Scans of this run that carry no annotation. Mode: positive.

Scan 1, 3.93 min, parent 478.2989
89.061 145
380.329 601
381.334 200
382.348 999
383.182 65
383.354 278
384.352 64
398.345 259
399.350 119
400.360 460
401.358 135
475.280 56
476.270 63
478.301 578

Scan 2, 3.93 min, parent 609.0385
89.059 980
103.072 187
124.080 166
133.086 999
155.101 251
177.112 652
180.105 187
199.127 232
210.119 155
221.131 125
265.165 206
304.173 139
414.773 134
589.876 131

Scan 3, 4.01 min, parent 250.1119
121.104 38
134.042 110
181.982 60
182.049 670
183.053 90
183.787 28
184.047 43
195.041 39
209.123 48
235.093 35
236.958 42
237.078 34
245.968 34
250.113 999

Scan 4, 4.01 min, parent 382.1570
134.046 148
152.055 106
182.050 999
184.046 264
194.049 722
250.109 590
251.115 432
286.200 116
298.107 135
331.142 100
351.011 110
353.150 126
366.178 106
382.151 864

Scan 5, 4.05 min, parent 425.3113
117.027 124
117.060 117
117.091 999
128.073 276
175.133 163
215.107 124
217.134 113
233.173 330
291.229 144
317.023 117
369.224 117
391.207 214
403.206 190
425.316 509

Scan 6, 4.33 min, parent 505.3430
133.083 92
147.118 99
153.122 65
163.076 84
215.185 57
219.171 75
345.158 80
351.222 59
415.163 86
426.152 69
429.299 75
469.329 88
503.316 103
505.336 999

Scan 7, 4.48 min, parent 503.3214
82.065 78
121.104 98
126.053 98
133.096 104
134.964 89
163.110 92
165.093 86
180.999 107
219.174 78
334.176 81
360.023 89
372.332 81
420.939 86
503.318 999

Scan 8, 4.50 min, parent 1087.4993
259.082 40
272.910 34
285.188 37
295.103 44
316.121 34
326.112 37
430.311 34
447.314 105
448.308 48
599.024 35
632.283 47
650.537 41
727.357 41
1087.500 999

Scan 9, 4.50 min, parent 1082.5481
155.068 248
165.075 256
215.105 263
285.184 310
429.299 542
430.293 271
447.318 999
448.309 511
457.168 426
487.173 372
609.371 434
631.358 349
632.245 256
657.760 263

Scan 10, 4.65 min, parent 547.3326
170.058 90
196.080 92
255.146 344
256.153 113
320.180 113
334.196 113
362.232 121
422.247 662
423.237 134
425.269 98
479.340 110
497.294 92
545.347 157
547.331 999

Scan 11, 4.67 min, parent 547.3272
168.107 135
191.048 135
203.129 138
216.140 128
255.149 525
256.153 135
285.242 165
320.173 114
422.244 848
423.261 148
500.387 114
544.345 118
544.387 128
547.335 999

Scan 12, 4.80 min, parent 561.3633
121.101 83
129.064 83
132.100 80
143.086 97
144.085 80
188.079 83
257.072 97
303.135 77
473.263 77
546.364 100
557.829 122
558.412 89
559.359 127
561.360 999

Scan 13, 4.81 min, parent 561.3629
140.117 80
173.123 94
179.017 80
195.125 85
229.162 102
311.076 88
315.083 94
333.133 102
356.124 85
377.216 94
461.208 85
545.316 182
559.338 102
561.365 999

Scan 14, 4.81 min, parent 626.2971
243.937 36
245.941 43
247.933 43
289.938 40
290.931 33
414.975 34
475.989 35
478.995 57
541.012 106
622.032 90
623.031 999
624.036 209

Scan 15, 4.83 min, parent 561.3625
89.057 76
142.024 91
166.094 139
237.062 76
277.197 104
376.313 86
390.321 86
412.194 89
419.206 76
422.250 129
446.453 94
463.222 73
511.282 89
561.357 999

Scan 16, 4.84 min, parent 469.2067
83.084 71
108.090 69
147.113 161
147.978 69
148.129 78
226.164 92
295.160 83
303.091 83
357.118 69
409.193 104
453.368 106
467.232 216
467.290 76
469.204 999

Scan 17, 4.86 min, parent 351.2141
93.071 91
163.073 109
172.104 100
181.158 100
202.127 91
225.133 94
237.135 82
242.303 82
261.128 132
290.138 109
297.185 82
327.173 109
340.096 88
351.218 999

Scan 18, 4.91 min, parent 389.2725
122.069 73
131.084 132
145.098 95
161.129 78
172.937 83
187.148 76
221.195 73
257.193 100
282.160 83
327.263 88
355.260 132
371.258 130
373.279 132
389.270 999

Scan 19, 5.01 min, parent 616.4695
212.915 362
245.937 999
246.921 629
247.935 415
248.917 298
269.938 341
287.946 298
288.931 443
289.945 336
331.955 423
393.972 301
475.993 303
540.004 484
599.428 446

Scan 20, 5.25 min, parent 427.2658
198.055 34
216.065 40
254.249 60
285.243 999
286.246 226
287.259 31
365.210 88
408.253 145
409.259 59
427.267 104

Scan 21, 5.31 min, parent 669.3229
135.070 106
135.117 106
149.063 114
155.106 106
336.173 100
339.250 91
357.151 999
358.150 174
359.011 100
361.172 97
444.898 97
550.271 151
611.280 126
669.328 143

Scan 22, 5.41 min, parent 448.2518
119.091 86
132.009 232
133.011 91
159.116 146
309.211 125
311.262 189
381.078 114
419.174 123
421.129 250
426.146 146
437.194 166
444.152 171
445.333 112
448.250 999

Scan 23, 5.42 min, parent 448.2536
173.133 136
192.031 143
270.774 180
311.267 186
419.175 195
421.138 214
422.650 140
423.178 208
426.138 199
437.189 239
438.197 146
442.192 180
444.150 226
448.253 999

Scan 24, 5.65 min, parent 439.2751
81.071 174
107.090 113
120.091 135
177.163 135
227.151 152
273.133 110
299.256 152
319.190 212
352.244 273
353.250 181
379.208 389
433.186 131
437.253 804
439.277 999

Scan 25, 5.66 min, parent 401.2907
97.066 55
115.958 55
133.968 115
145.101 72
193.051 76
197.141 57
257.204 51
356.986 76
358.010 78
364.227 64
366.990 66
383.314 68
399.295 51
401.288 999

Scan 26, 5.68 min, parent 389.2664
99.078 86
119.015 78
130.076 89
135.114 76
149.034 86
152.147 70
153.165 91
178.990 73
219.213 68
280.300 65
330.165 107
353.252 83
387.169 63
389.263 999

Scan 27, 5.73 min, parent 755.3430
157.091 134
182.109 156
395.218 121
575.269 274
633.322 143
635.302 258
636.300 121
693.345 395
694.347 315
695.327 172
751.409 134
752.401 156
753.370 623
755.350 999

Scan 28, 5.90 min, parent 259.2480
85.101 91
90.054 31
194.986 34
198.187 35
212.172 31
212.237 146
222.085 36
230.248 999
231.212 31
231.249 71
240.232 747
241.234 88
259.247 541

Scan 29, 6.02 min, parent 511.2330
133.086 56
163.149 58
239.151 61
247.065 55
325.152 61
339.290 235
340.298 56
341.306 210
393.210 68
397.181 55
416.200 53
452.217 165
493.214 55
511.233 999

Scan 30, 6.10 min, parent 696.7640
89.059 657
133.085 850
175.096 240
177.114 480
188.105 237
291.232 342
407.203 355
451.227 322
637.326 553
638.322 375
690.738 255
694.782 366
695.108 488
696.758 999

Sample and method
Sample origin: Homo sapiens
Acquired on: maXis impact HD
Material: stool (fecal swab)
Method: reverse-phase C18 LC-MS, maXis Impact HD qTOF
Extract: 90% ethanol-water
Data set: American Gut Phase 1 - Metabolomics
